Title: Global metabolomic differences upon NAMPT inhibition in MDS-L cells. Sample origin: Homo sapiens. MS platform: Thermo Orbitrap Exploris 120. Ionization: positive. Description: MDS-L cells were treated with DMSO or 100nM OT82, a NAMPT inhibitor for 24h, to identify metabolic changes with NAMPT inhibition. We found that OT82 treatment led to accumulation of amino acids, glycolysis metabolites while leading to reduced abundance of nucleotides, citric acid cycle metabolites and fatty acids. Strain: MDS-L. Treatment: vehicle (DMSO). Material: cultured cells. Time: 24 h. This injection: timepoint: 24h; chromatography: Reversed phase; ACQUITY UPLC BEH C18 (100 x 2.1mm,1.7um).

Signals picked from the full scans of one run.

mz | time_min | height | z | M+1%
218.984 | 0.87 | 5.5e4 | - | -
168.983 | 0.87 | 4.7e4 | - | -
203.975 | 0.87 | 4.7e4 | - | -
101.060 | 0.87 | 4.1e4 | - | -
151.937 | 0.87 | 3.5e4 | - | -
158.998 | 0.87 | 3.4e4 | - | -
499.828 | 0.87 | 3.1e4 | - | -
145.990 | 0.87 | 3.0e4 | - | -
429.040 | 0.87 | 2.6e4 | - | -
214.939 | 0.87 | 2.6e4 | - | -
90.008 | 0.88 | 5.5e4 | - | -
177.958 | 0.88 | 5.5e4 | - | -
127.979 | 0.88 | 4.9e4 | - | -
133.930 | 0.88 | 3.3e4 | - | -
332.562 | 0.88 | 2.9e4 | - | -
330.073 | 0.88 | 2.2e5 | 1 | 10
237.955 | 0.88 | 6.3e4 | - | -
133.927 | 0.89 | 3.7e4 | - | -
151.941 | 0.89 | 2.7e4 | - | -
97.534 | 0.89 | 2.7e4 | - | -
236.957 | 0.89 | 1.4e5 | - | -
238.952 | 0.89 | 5.5e4 | - | -
574.095 | 0.89 | 5.4e4 | - | -
150.058 | 0.89 | 4.7e4 | - | -
176.055 | 0.89 | 1.4e5 | - | -
148.043 | 0.89 | 1.2e5 | - | -
166.053 | 0.89 | 1.0e5 | - | -
198.037 | 0.89 | 1.0e5 | - | -
613.160 | 0.89 | 5.1e4 | - | -
211.941 | 0.90 | 1.1e5 | - | -
90.008 | 0.90 | 6.9e4 | - | -
140.987 | 0.90 | 4.4e4 | - | -
158.045 | 0.90 | 4.1e4 | - | -
112.519 | 0.90 | 3.4e4 | - | -
252.944 | 0.90 | 3.2e4 | - | -
109.022 | 0.90 | 3.0e4 | - | -
202.180 | 0.90 | 2.6e4 | - | -
271.899 | 0.90 | 2.6e4 | - | -
327.860 | 0.90 | 2.5e4 | - | -
215.016 | 0.90 | 6.7e4 | - | -
213.941 | 0.90 | 5.8e4 | - | -
194.938 | 0.90 | 4.0e4 | - | -
110.521 | 0.90 | 3.9e4 | - | -
107.518 | 0.90 | 2.8e4 | - | -
333.570 | 0.91 | 3.0e4 | - | -
145.097 | 0.91 | 2.5e4 | - | -
193.930 | 0.91 | 2.0e5 | - | -
344.059 | 0.91 | 6.3e4 | - | -
212.053 | 0.91 | 5.5e4 | - | -
101.012 | 0.91 | 4.8e4 | - | -
349.118 | 0.91 | 4.6e4 | - | -
136.076 | 0.91 | 3.4e4 | - | -
171.959 | 0.91 | 2.9e4 | - | -
165.055 | 0.92 | 9.7e4 | - | -
172.060 | 0.92 | 2.6e4 | - | -
195.968 | 0.92 | 1.1e5 | - | -
448.291 | 0.92 | 8.6e4 | - | -
260.391 | 0.92 | 7.0e4 | - | -
162.993 | 0.92 | 6.3e4 | - | -
109.022 | 0.92 | 4.7e4 | - | -
257.902 | 0.93 | 1.4e5 | - | -
112.520 | 0.93 | 4.7e4 | - | -
110.522 | 0.93 | 7.0e4 | - | -
186.009 | 0.93 | 5.1e4 | - | -
190.071 | 0.94 | 6.6e4 | - | -
221.154 | 0.94 | 2.5e4 | - | -
322.077 | 0.94 | 1.4e5 | - | -
140.996 | 0.94 | 6.8e4 | - | -
593.158 | 0.94 | 2.8e4 | - | -
162.967 | 0.95 | 6.7e4 | - | -
101.010 | 0.95 | 4.5e4 | - | -
143.082 | 0.95 | 2.4e4 | - | -
195.930 | 0.95 | 2.8e4 | - | -
168.013 | 0.96 | 8.9e4 | - | -
170.488 | 0.96 | 2.5e4 | - | -
289.966 | 0.96 | 4.9e4 | - | -
140.071 | 0.96 | 3.4e4 | - | -
185.983 | 0.97 | 1.8e5 | - | -
144.982 | 0.97 | 1.0e5 | - | -
136.062 | 0.97 | 9.9e4 | - | -
261.491 | 0.97 | 9.1e4 | - | -
110.522 | 0.97 | 6.5e4 | - | -
129.055 | 0.97 | 5.4e4 | - | -
126.972 | 0.97 | 2.5e5 | - | -
170.982 | 0.97 | 1.3e5 | - | -
214.004 | 0.97 | 1.0e5 | - | -
144.957 | 0.97 | 8.3e4 | - | -
142.991 | 0.97 | 3.0e4 | - | -
131.950 | 0.97 | 2.5e4 | - | -
100.513 | 0.98 | 6.8e4 | - | -
126.987 | 0.98 | 4.3e4 | - | -
274.389 | 0.98 | 2.7e4 | - | -
235.960 | 0.98 | 2.7e4 | - | -
526.954 | 0.98 | 4.2e4 | - | -
327.080 | 0.98 | 6.9e4 | - | -
173.977 | 0.98 | 5.9e4 | - | -
238.928 | 0.99 | 1.3e5 | - | -
142.966 | 0.99 | 1.3e5 | - | -
305.098 | 0.99 | 1.1e5 | 1 | 17
345.894 | 0.99 | 5.6e4 | - | -
